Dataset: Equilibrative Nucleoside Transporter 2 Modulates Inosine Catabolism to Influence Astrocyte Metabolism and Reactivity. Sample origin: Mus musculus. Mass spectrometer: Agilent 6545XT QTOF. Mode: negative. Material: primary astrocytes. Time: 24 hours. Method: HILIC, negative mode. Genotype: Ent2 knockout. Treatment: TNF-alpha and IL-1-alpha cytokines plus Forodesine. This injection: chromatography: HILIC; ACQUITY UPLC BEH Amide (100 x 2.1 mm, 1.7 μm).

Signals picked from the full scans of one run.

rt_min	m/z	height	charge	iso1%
9.38	79.0	1.1e3	-	-
9.46	62.0	4.0e2	-	-
9.50	260.1	3.9e2	-	-
9.59	120.0	4.0e2	-	-
9.63	477.7	3.8e2	-	-
9.64	79.0	9.9e2	-	-
9.72	484.1	4.0e2	-	-
9.75	79.0	9.7e2	-	-
9.80	95.0	2.1e3	-	-
9.81	79.0	9.3e2	-	-
9.88	79.0	8.7e2	-	-
9.88	62.0	4.5e2	-	-
9.93	120.0	4.4e2	-	-
9.97	79.0	9.2e2	-	-
9.98	489.4	4.0e2	-	-
10.02	469.1	3.8e2	-	-
10.11	79.0	1.0e3	-	-
10.13	66.0	4.7e2	-	-
10.20	79.0	8.4e2	-	-
10.28	83.0	3.9e2	-	-
10.30	79.0	8.3e2	-	-
10.32	469.1	4.0e2	-	-
10.37	79.0	7.9e2	-	-
10.39	79.0	7.7e2	-	-
10.39	467.0	4.5e2	-	-
10.46	120.0	5.2e2	-	-
10.50	120.0	4.1e2	-	-
10.61	79.0	9.9e2	-	-
10.61	467.1	4.0e2	-	-
10.62	197.0	1.6e3	-	-
10.62	463.0	4.2e2	-	-
10.65	396.9	3.9e2	-	-
10.65	85.0	3.8e2	-	-
10.70	544.8	4.4e2	-	-
10.71	197.0	1.6e3	-	-
10.72	79.0	9.4e2	-	-
10.77	265.1	1.0e3	-	-
10.78	197.0	1.7e3	-	-
10.83	79.0	8.4e2	-	-
10.83	120.0	4.6e2	-	-
10.87	463.1	4.2e2	-	-
10.93	396.9	3.8e2	-	-
10.94	79.0	8.1e2	-	-
10.94	467.0	5.0e2	-	-
10.97	463.0	4.6e2	-	-
10.97	233.9	4.4e2	-	-
11.03	120.0	4.8e2	-	-
11.04	77.0	1.0e4	1	7
11.05	463.0	4.8e2	-	-
11.12	85.0	4.3e2	-	-
11.12	456.0	4.0e2	-	-
11.17	120.0	4.6e2	-	-
11.17	490.1	4.6e2	-	-
11.20	121.0	2.4e3	-	-
11.20	79.0	7.2e2	-	-
11.21	462.7	4.6e2	-	-
11.24	120.0	6.2e2	-	-
11.26	463.0	5.1e2	-	-
11.26	111.0	4.2e2	-	-
11.28	272.1	4.0e2	-	-
11.29	97.0	4.8e2	-	-
11.30	301.0	3.9e2	-	-
11.31	396.9	6.5e2	-	-
11.32	79.0	9.2e2	-	-
11.35	471.2	3.9e2	-	-
11.36	120.0	4.9e2	-	-
11.36	335.9	4.7e2	-	-
11.36	622.8	4.4e2	-	-
11.36	411.1	4.0e2	-	-
11.37	147.0	9.6e2	-	-
11.37	292.9	9.0e2	-	-
11.37	360.9	4.9e2	-	-
11.38	164.0	1.7e3	-	-
11.38	467.3	5.3e2	-	-
11.39	197.0	1.6e3	-	-
11.39	467.0	6.1e2	-	-
11.39	382.1	4.3e2	-	-
11.39	475.1	4.3e2	-	-
11.40	257.0	6.3e2	-	-
11.41	456.1	5.1e2	-	-
11.41	372.1	4.7e2	-	-
11.42	336.9	1.7e3	-	-
11.42	303.5	6.7e2	-	-
11.43	457.1	5.0e2	-	-
11.43	301.0	4.6e2	-	-
11.44	426.1	7.3e2	-	-
11.44	258.9	7.0e2	-	-
11.45	252.0	9.7e2	-	-
11.45	189.0	8.2e2	-	-
11.45	469.1	7.2e2	-	-
11.45	282.7	4.6e2	-	-
11.46	463.0	5.7e2	-	-
11.46	337.9	4.5e2	-	-
11.46	352.4	3.8e2	-	-
11.46	251.0	5.1e2	-	-
11.46	468.7	4.8e2	-	-
11.46	550.4	4.5e2	-	-
11.46	233.0	4.1e2	-	-
11.47	436.1	7.7e2	-	-
11.48	467.2	5.9e2	-	-
11.49	197.0	1.4e3	-	-
11.49	489.1	5.2e2	-	-
11.49	471.4	4.6e2	-	-
11.49	623.1	4.6e2	-	-
11.50	234.0	7.5e2	-	-
11.50	344.0	4.3e2	-	-
11.51	463.1	5.8e2	-	-
11.51	396.9	5.1e2	-	-
11.51	426.6	4.2e2	-	-
11.52	550.8	4.5e2	-	-
11.52	550.1	4.3e2	-	-
11.52	237.6	4.2e2	-	-
11.52	622.8	3.9e2	-	-
11.52	544.1	3.9e2	-	-
11.53	259.6	1.7e3	-	-
11.53	483.4	8.8e2	-	-
11.53	466.8	5.2e2	-	-
11.54	484.1	7.3e2	-	-
11.54	544.8	5.9e2	-	-
11.54	489.7	5.2e2	-	-
11.54	474.8	3.8e2	-	-
11.56	435.1	2.9e3	-	-
11.56	617.1	6.0e2	-	-
11.56	163.1	4.3e2	-	-
11.56	312.1	3.8e2	-	-
11.56	469.4	4.7e2	-	-
11.56	381.7	4.6e2	-	-
11.56	512.6	3.9e2	-	-
11.57	234.0	7.2e2	-	-
11.57	281.1	5.0e2	-	-
11.57	483.1	3.8e2	-	-
11.58	417.1	6.4e2	-	-
11.59	260.1	6.8e2	-	-
11.59	120.0	6.1e2	-	-
11.59	608.1	4.9e2	-	-
11.60	544.4	6.3e2	-	-
11.61	484.4	4.2e2	-	-
11.62	208.0	5.7e2	-	-
11.62	423.1	4.3e2	-	-
11.63	489.4	7.8e2	-	-
11.63	463.1	7.3e2	-	-
11.63	463.4	4.0e2	-	-
11.64	404.1	4.0e2	-	-
11.65	467.0	7.3e2	-	-
11.65	416.1	5.7e2	-	-
11.65	490.1	4.2e2	-	-
11.66	451.6	4.8e2	-	-
11.66	451.8	4.4e2	-	-
11.66	347.1	4.1e2	-	-
11.66	456.3	4.4e2	-	-
11.67	512.6	3.8e2	-	-
11.68	463.0	6.8e2	-	-
11.68	120.0	5.9e2	-	-
11.70	478.1	6.6e2	-	-
11.71	463.0	5.5e2	-	-
11.71	456.3	4.4e2	-	-
11.71	373.1	4.3e2	-	-
11.72	281.5	4.3e2	-	-
11.74	120.0	5.3e2	-	-
11.75	455.8	3.8e2	-	-
11.76	477.4	5.2e2	-	-
11.76	80.9	3.8e2	-	-
11.78	312.1	4.5e2	-	-
11.80	463.1	6.8e2	-	-
11.81	545.1	4.1e2	-	-
11.81	436.1	6.4e2	-	-
11.82	120.0	5.5e2	-	-
11.85	477.7	8.4e2	-	-
11.85	463.1	7.1e2	-	-
11.85	257.0	4.1e2	-	-
11.89	445.0	4.1e2	-	-
11.91	484.4	4.2e2	-	-
11.92	483.7	1.1e3	-	-
11.94	467.4	5.4e2	-	-
11.96	147.0	9.9e2	-	-
12.02	463.1	6.1e2	-	-
12.05	467.1	6.3e2	-	-
12.06	463.0	6.9e2	-	-
12.07	78.9	3.8e2	-	-
12.14	85.0	5.2e2	-	-
12.16	463.0	4.5e2	-	-
12.19	83.0	1.2e3	-	-
12.21	462.9	5.1e2	-	-
12.24	100.9	5.7e3	-	-
12.25	98.9	2.0e4	-	-
12.27	463.0	4.8e2	-	-
12.32	78.0	3.9e2	-	-
12.35	463.0	4.2e2	-	-
12.40	463.0	4.3e2	-	-
12.45	463.0	4.1e2	-	-
12.57	463.0	3.9e2	-	-
12.62	146.0	1.1e4	-	-
12.62	66.0	1.3e3	-	-
12.66	234.0	1.6e3	-	-
12.68	190.0	5.1e3	-	-
13.25	99.0	4.1e2	-	-
13.39	73.0	4.8e2	-	-
14.35	99.0	4.5e2	-	-
14.39	157.0	4.4e2	-	-
